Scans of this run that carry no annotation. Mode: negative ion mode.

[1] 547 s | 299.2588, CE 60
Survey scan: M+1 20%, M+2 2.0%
strong (>30%): 99.9242 116.9271 299.2585
medium (5-30%): 297.0479

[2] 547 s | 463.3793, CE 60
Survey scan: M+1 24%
strong (>30%): 61.9867 92.3434
medium (5-30%): 52.4435 56.3466 80.5086 81.6132 97.1541 113.9638 173.3455

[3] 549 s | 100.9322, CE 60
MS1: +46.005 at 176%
strong (>30%): 99.9243
medium (5-30%): 100.9245 100.9321
weak (<5%): 100.9594

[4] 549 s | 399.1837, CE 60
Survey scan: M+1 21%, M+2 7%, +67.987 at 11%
strong (>30%): 99.9243 116.9271
medium (5-30%): 115.9192
weak (<5%): 54.0330 100.9249 100.9322 245.8818 305.0117

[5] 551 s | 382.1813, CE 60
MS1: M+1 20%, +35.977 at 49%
strong (>30%): 99.9242
medium (5-30%): 59.7741 84.3659 92.3418 116.9282 184.4683 217.8712

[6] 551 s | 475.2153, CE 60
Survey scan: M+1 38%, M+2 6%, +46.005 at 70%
strong (>30%): 99.9243 116.9272
medium (5-30%): 115.9194
weak (<5%): 78.9575 87.0363 94.0406 98.8556 100.9250 100.9319 191.8947 447.3535

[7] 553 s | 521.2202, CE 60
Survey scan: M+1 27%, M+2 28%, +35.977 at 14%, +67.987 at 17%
strong (>30%): 54.9914 61.9868 99.9241 245.7361 405.2077

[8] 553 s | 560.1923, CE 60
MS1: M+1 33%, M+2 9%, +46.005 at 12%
strong (>30%): 99.9243 116.9272
medium (5-30%): 61.9868 100.9322 115.9190 117.9269 260.2092 272.8904 445.0035
weak (<5%): 56.9216 225.0052

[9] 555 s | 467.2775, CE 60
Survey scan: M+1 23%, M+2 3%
strong (>30%): 78.9575
medium (5-30%): 96.9586
weak (<5%): 96.9681 152.9949

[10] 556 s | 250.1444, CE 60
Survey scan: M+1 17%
strong (>30%): 56.9900 83.1086 147.9758 177.1515 234.1135 250.1448

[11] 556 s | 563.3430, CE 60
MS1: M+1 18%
strong (>30%): 50.0614 61.9869 75.9106 105.9222 106.9695 118.8885 128.0832

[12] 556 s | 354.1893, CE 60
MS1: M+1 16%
strong (>30%): 61.9869
medium (5-30%): 99.9241 340.7321
weak (<5%): 75.8906 123.8294 211.0842

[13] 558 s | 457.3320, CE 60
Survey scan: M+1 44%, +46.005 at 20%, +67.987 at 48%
strong (>30%): 51.3267 60.2938 60.8820 61.5127 63.2797 71.0073 73.3196 78.8220 160.3368 165.3176 315.5941

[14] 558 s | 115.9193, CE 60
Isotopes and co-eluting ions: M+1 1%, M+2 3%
strong (>30%): 99.9243
medium (5-30%): 115.9193
weak (<5%): 97.9299 100.9244

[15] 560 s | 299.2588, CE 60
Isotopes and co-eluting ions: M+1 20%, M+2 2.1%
strong (>30%): 299.2583
medium (5-30%): 195.0663 198.1462 202.8000 259.7675

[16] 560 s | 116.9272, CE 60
strong (>30%): 99.9243
medium (5-30%): 100.9244 116.9271
weak (<5%): 101.9227

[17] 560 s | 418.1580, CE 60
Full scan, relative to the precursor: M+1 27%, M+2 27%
strong (>30%): 99.9243 118.8983
medium (5-30%): 61.9869
weak (<5%): 100.9245 116.9270 259.2592 312.3490 325.0092

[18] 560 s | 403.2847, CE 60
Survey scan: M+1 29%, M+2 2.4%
strong (>30%): 92.3418
medium (5-30%): 54.5503 73.4762 73.7010 74.1941 95.4947 114.7866 116.8003 170.4729 244.6828 348.7458

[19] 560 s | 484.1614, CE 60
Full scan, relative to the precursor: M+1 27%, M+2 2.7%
strong (>30%): 99.9244 116.9272
medium (5-30%): 61.9868 104.0191 104.1320 115.9192 210.0381 311.0098 323.7843 343.1731
weak (<5%): 57.0155 59.9661 225.7397

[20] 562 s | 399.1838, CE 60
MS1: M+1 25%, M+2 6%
strong (>30%): 99.9243 116.9271
medium (5-30%): 100.9244 100.9319 115.9192 117.9273
weak (<5%): 84.9371 329.3181 349.3511

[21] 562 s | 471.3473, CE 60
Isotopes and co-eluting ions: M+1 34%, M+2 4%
strong (>30%): 60.9411 60.9913 63.9577 78.1035 78.9580 93.0945 142.0042 146.8086 177.2119 233.2760 418.9134

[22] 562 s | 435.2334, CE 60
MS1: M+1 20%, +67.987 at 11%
strong (>30%): 99.9244
medium (5-30%): 53.0618 354.7899 368.0069

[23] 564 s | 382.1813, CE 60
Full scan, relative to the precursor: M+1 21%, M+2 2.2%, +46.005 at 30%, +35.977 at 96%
strong (>30%): 99.9243
medium (5-30%): 67.0895 191.8150 370.9838
weak (<5%): 50.0096

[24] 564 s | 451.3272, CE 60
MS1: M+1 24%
strong (>30%): 61.9867
medium (5-30%): 51.9801 55.0435 64.0186 263.7632 387.7988

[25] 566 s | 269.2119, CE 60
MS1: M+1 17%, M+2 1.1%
strong (>30%): 71.0062 75.7511

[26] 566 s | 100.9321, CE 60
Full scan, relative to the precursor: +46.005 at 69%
strong (>30%): 99.9243
medium (5-30%): 100.9244 100.9321
weak (<5%): 100.9595

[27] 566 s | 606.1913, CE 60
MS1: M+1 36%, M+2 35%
strong (>30%): 77.9828 125.8724 127.8691 197.2340 242.0617 383.7819 456.2687

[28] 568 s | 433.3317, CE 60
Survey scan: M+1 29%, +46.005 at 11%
strong (>30%): 58.3741 60.6082 68.8752 78.6032 138.7528 150.0006 156.2610 158.9730 167.4284 178.6618 197.7946

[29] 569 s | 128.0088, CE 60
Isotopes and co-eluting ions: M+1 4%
strong (>30%): 92.3388 92.3451
medium (5-30%): 68.6578 76.2701 81.6025 83.3709 114.3077 122.5583

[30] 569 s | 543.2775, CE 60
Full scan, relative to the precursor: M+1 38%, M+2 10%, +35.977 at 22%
strong (>30%): 99.9244 115.9194
medium (5-30%): 100.9325 528.0981
weak (<5%): 61.9865 67.9948 86.0234 132.9630

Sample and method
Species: Rattus norvegicus
Mass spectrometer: Thermo Q Exactive Orbitrap
Material: feces
Health: CCl4-induced liver fibrosis
Time: 2 weeks
Dose: 100 mg/kg body weight
Sample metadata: concentration: 100 mg/kg (body weight); sample source: Sily
Title: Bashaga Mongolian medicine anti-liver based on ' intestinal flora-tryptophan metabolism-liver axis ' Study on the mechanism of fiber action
